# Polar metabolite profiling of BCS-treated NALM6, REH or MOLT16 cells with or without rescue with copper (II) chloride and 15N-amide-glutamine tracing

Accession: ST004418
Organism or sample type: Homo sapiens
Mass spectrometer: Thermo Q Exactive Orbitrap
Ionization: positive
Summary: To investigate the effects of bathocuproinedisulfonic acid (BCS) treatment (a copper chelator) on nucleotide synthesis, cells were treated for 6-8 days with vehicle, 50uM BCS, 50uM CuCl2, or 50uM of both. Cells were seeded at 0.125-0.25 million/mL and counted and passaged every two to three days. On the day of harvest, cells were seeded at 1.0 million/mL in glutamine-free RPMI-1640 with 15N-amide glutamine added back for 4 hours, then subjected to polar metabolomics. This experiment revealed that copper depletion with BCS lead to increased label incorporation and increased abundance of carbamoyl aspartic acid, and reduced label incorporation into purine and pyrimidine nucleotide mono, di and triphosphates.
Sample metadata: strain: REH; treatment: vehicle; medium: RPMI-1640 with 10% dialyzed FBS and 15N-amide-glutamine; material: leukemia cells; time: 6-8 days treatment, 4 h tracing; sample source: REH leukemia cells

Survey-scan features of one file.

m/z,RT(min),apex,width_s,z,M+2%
218.066,9.49,7.1e5,16,-,-
391.097,9.49,6.9e5,17,-,-
419.315,9.49,6.5e5,93,-,-
281.061,9.49,3.9e5,25,-,-
219.097,9.49,2.1e5,10,-,-
150.027,9.49,2.1e5,12,-,-
196.061,9.49,1.5e5,12,-,-
136.039,9.49,1.4e5,10,-,-
507.114,9.52,5.7e5,9,-,-
298.038,9.52,2.9e5,13,-,-
274.103,9.52,1.8e5,13,-,-
150.128,9.52,1.4e5,20,-,-
89.055,9.56,2.7e5,15,-,-
364.103,9.56,2.4e5,26,-,-
130.034,9.56,1.4e5,9,-,-
338.118,9.59,6.9e5,7,-,-
130.012,9.59,4.9e5,15,-,-
111.055,9.59,2.6e5,23,-,-
71.072,9.59,2.0e5,9,-,-
107.066,9.59,1.8e5,15,-,-
75.031,9.59,1.7e5,16,-,-
85.028,9.61,5.9e5,10,-,-
368.089,9.61,5.2e5,12,-,-
295.112,9.61,4.8e5,9,-,-
130.089,9.61,4.4e5,12,-,-
353.107,9.61,2.7e5,7,-,-
181.097,9.61,2.2e5,17,-,-
80.050,9.61,1.9e5,12,-,-
96.044,9.64,8.2e5,23,-,-
265.111,9.64,7.9e5,26,-,-
317.082,9.64,4.3e5,12,-,-
263.049,9.64,4.3e5,9,-,-
240.108,9.64,1.9e5,15,-,-
88.022,9.64,1.8e5,22,-,-
79.043,9.64,1.7e5,16,-,-
97.028,9.64,1.5e5,25,-,-
110.057,9.66,7.9e5,16,-,-
389.120,9.66,6.2e5,10,-,-
156.042,9.66,4.9e5,13,-,-
126.055,9.66,4.6e5,33,-,-
